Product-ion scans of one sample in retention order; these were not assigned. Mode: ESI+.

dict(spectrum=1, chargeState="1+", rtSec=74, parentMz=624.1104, mzs=[56.965,184.028,190.017,208.028,226.039,227.042,244.049,249.054,252.018,270.029,299.069,304.115,317.082,341.081,342.084,343.059,359.091,382.108,385.069,429.063], intensities=[96,32,67,397,999,41,74,28,63,37,56,48,45,364,33,34,168,26,40,54])

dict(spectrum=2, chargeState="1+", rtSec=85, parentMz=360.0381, mzs=[116.107,123.117,163.075,177.088,207.100,216.123,257.090,264.059,306.070,360.038], intensities=[45,22,21,31,22,25,62,27,32,999])

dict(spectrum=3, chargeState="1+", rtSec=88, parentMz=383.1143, mzs=[90.977,95.086,118.065,130.065,148.076,172.076,178.042,180.039,190.087,247.021,259.021,289.032,290.035,291.030,301.032,302.035,303.029,319.040,320.047,321.041,337.069,360.249], intensities=[21,32,20,31,24,26,24,21,30,54,162,799,214,123,999,252,184,283,95,22,127,21])

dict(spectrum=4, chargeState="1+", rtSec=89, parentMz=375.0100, mzs=[81.070,86.096,106.089,113.060,116.854,168.064,225.037,229.069,257.023,261.014,299.035,335.057,335.167,375.008], intensities=[47,54,40,48,38,68,42,52,42,42,65,59,88,999])

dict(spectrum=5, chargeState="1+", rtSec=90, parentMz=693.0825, mzs=[357.038,358.041,359.035,360.037], intensities=[999,187,835,75])

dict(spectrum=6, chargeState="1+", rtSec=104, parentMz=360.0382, mzs=[116.107,123.117,177.089,216.124,257.090,360.038], intensities=[74,27,23,30,71,999])

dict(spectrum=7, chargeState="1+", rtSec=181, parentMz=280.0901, mzs=[86.096,120.081,166.086,175.039,187.075,189.091,191.070,192.074,197.060,199.076,203.034,205.050,215.070,216.074,217.086,219.065,219.098,225.055,233.081,239.079,243.065,244.069,245.081,258.092,261.076,262.079,263.092,280.090], intensities=[32,137,28,59,61,31,178,25,74,76,26,30,205,54,80,199,26,50,86,49,999,296,187,34,578,178,118,185])

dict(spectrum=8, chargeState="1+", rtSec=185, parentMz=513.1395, mzs=[151.073,163.073,165.089,191.070,195.099,219.066,235.034,235.060,236.063,243.066,261.076,279.025,279.086,280.090,298.036], intensities=[22,27,52,109,91,56,138,126,20,38,111,67,999,81,26])

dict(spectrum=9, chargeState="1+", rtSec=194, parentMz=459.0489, mzs=[102.092,189.091,215.071,256.990,261.076,275.000,287.000,289.016,302.994,305.011,307.026,312.032,314.995,315.999,324.123,333.006,334.009,340.202,351.016,352.019,353.058,356.022,357.024,374.032,395.006,397.048,405.243,441.168], intensities=[65,35,40,31,32,48,76,98,36,60,42,122,380,42,69,999,109,44,805,79,34,892,102,164,38,121,32,40])

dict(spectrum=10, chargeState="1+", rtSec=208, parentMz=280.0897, mzs=[161.096,174.068,175.075,185.060,187.075,189.091,199.075,205.086,215.070,216.074,217.086,218.089,219.065,233.081,234.084,235.097,236.100,243.065,244.069,261.076,262.079,280.090], intensities=[30,23,63,30,81,90,57,26,162,34,999,223,38,216,49,86,21,318,81,753,196,232])

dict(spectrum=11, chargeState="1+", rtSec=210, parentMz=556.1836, mzs=[215.070,217.086,218.089,233.081,241.050,242.055,243.065,261.076,262.079,279.159,456.115,457.126,458.131,474.127,475.140,476.143,483.108,484.111,501.118,502.122,519.129,520.132,538.142], intensities=[40,367,25,72,21,21,182,999,73,24,35,22,41,36,20,42,20,54,47,132,36,96,49])

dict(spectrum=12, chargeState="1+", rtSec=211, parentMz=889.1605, mzs=[217.086,243.066,261.076,289.017,290.024,303.051,305.064,307.028,314.995,333.004,345.057,351.016,487.086,504.087,505.097,513.062,523.105,531.074,536.077,537.079,549.084,550.088,554.085,557.052,567.079,575.066,593.074,611.086], intensities=[127,91,272,135,265,88,84,111,80,95,93,99,75,80,137,97,404,412,234,97,999,214,80,77,151,87,165,109])

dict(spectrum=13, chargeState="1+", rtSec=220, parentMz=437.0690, mzs=[120.081,151.073,191.071,217.086,219.066,233.081,235.097,243.065,261.076,263.076,273.044,276.065,285.071,287.070,288.075,291.055,298.060,299.070,300.074,309.065,315.065,316.073,317.077,335.044,353.055,419.204,437.069], intensities=[56,23,30,111,35,32,36,26,73,26,20,45,38,340,62,46,65,199,21,43,415,999,162,36,32,55,195])

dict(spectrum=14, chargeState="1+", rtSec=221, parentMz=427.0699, mzs=[86.060,87.063,243.065,244.073,272.068,273.073,310.045,311.053,386.158], intensities=[161,25,24,21,999,148,42,31,25])

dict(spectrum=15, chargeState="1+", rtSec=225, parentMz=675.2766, mzs=[341.136,342.139,357.131], intensities=[999,109,148])

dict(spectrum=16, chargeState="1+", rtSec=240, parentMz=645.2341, mzs=[163.073,198.113,334.996,336.004,345.017,350.055,374.056,392.067,393.069,448.129,449.133], intensities=[29,20,22,139,52,24,37,910,88,999,117])

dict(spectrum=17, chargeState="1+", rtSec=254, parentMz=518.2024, mzs=[198.113,217.086,235.097,243.065,244.069,261.076,277.107,303.086], intensities=[172,45,35,999,70,133,22,73])

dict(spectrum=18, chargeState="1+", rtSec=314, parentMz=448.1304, mzs=[74.060,85.065,102.055,120.066,190.086,271.060,272.064,278.982,289.216,336.004,345.017,350.055,374.057,392.067,393.070,393.278,411.286,412.292,429.297,430.132,430.223,430.302,431.315,448.131], intensities=[37,20,34,65,22,999,108,21,22,120,54,22,29,470,60,21,84,23,74,30,25,21,27,276])

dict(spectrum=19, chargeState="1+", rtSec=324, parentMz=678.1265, mzs=[86.060,87.063,118.032,203.034,245.045,247.060,331.027,345.006,357.006,527.043,529.059,545.054,555.038,573.048,575.065,591.058,619.091,636.118,660.117,678.127], intensities=[999,22,489,68,205,139,22,106,88,22,24,76,26,93,45,38,33,39,44,65])

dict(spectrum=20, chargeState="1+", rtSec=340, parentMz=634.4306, mzs=[60.045,67.054,81.070,95.086,275.162,280.264,298.274,316.285,317.288], intensities=[491,20,28,38,130,118,133,999,96])

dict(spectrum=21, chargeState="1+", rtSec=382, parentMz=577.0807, mzs=[193.032,203.034,221.027,222.030,231.029,243.065,244.070,249.022,250.025,255.065,267.032,271.060,272.068,273.075,277.017,278.021,305.012,306.016,457.092,473.087,501.081,503.079,521.091], intensities=[146,36,512,29,20,276,25,703,55,21,99,83,100,29,999,77,451,36,56,101,55,44,26])

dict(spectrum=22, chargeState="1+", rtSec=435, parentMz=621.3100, mzs=[81.070,95.086,105.070,145.101,191.107,201.164,293.211,323.049,329.172,339.114,362.105,365.129,369.203,375.112,376.121,377.128,387.113,389.129,401.126,417.160,420.147,421.155,443.176,577.285,578.288,585.397,589.287,621.307], intensities=[33,21,33,38,21,79,27,24,20,34,23,26,25,33,88,59,56,41,27,22,33,46,29,798,151,28,36,999])

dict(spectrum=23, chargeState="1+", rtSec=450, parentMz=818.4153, mzs=[184.073,201.164,362.105,363.112,419.176,420.179,577.285,578.288,621.311,622.314], intensities=[38,23,56,30,999,134,89,21,188,45])

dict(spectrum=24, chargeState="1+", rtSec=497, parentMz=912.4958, mzs=[270.043,288.053,309.279,408.125,410.140,412.157,412.282,413.161,428.153,430.168,440.188,453.185,465.132,483.208,484.215,485.219,501.217,502.225,525.241,607.247,609.298,697.313,769.386,841.443,842.448,869.475,870.479,912.493], intensities=[102,106,133,116,234,926,143,148,114,345,148,106,153,178,999,209,484,650,432,109,99,237,162,727,226,251,104,790])

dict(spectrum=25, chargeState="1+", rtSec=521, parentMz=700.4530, mzs=[57.070,67.054,69.070,81.070,83.085,89.060,95.086,100.112,109.101,163.073,177.088,192.027,201.164,207.099,210.149,228.159,282.280,306.279,307.283,308.295,319.224,320.227,336.156,404.220,405.223,445.247,575.391,700.451], intensities=[24,24,24,37,27,32,31,26,26,39,106,261,39,76,62,31,43,229,91,141,757,75,24,999,154,39,33,499])

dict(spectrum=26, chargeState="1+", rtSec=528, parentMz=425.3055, mzs=[55.055,57.070,69.070,81.070,83.086,93.070,95.086,107.086,109.101,114.091,121.101,123.117,125.060,125.133,131.118,133.101,135.117,147.117,149.132,161.096,161.133,255.175,283.171,379.297,397.310,406.273,407.295,425.301], intensities=[71,179,999,168,331,72,181,123,147,102,92,86,79,104,117,85,96,92,83,79,81,100,107,77,91,84,187,636])

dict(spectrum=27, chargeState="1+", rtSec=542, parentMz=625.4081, mzs=[315.193,316.196,333.204,334.207,607.397,625.406], intensities=[257,26,999,101,28,869])

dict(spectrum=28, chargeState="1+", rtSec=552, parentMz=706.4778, mzs=[59.049,120.966,321.240,401.206,402.210,706.477], intensities=[33,261,31,999,108,222])

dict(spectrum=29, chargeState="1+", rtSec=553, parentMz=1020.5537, mzs=[201.164,376.121,377.128,420.146,421.155,577.285,578.288,621.310,622.314,735.393,779.419,823.446,824.448], intensities=[51,21,27,21,37,458,74,999,170,32,30,127,34])

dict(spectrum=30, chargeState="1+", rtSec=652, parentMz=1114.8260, mzs=[81.069,83.084,93.069,95.084,107.084,109.100,121.101,123.115,133.100,135.115,198.113,199.114,214.108,220.094,283.261,309.279,319.224,599.502,615.496,617.511,618.518,619.528,620.530,637.479,638.482,917.720,918.723,1114.825], intensities=[108,40,47,107,31,62,39,31,29,28,254,43,45,270,33,55,226,31,29,43,44,57,44,299,76,999,300,869])

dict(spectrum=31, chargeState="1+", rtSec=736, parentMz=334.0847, mzs=[158.974,176.984,252.031,257.081,270.042,271.046,287.057,288.053,289.057,293.058,294.063,311.069,312.072,334.085], intensities=[82,43,64,48,596,42,21,652,50,999,89,262,25,447])

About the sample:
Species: Alternaria
Instrument: Q Exactive
Study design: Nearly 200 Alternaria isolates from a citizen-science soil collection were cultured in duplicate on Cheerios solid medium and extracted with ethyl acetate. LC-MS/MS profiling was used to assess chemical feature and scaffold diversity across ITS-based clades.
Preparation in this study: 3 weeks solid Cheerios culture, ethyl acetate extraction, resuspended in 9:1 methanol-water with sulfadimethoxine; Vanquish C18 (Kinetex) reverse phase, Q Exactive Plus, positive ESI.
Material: fungal culture extract
Extract: ethyl acetate
Time: 3 weeks
Method: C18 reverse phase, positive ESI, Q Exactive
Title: Chemical and Genetic Fungal Diversity
Keywords: LCMS, ALTERNARIA
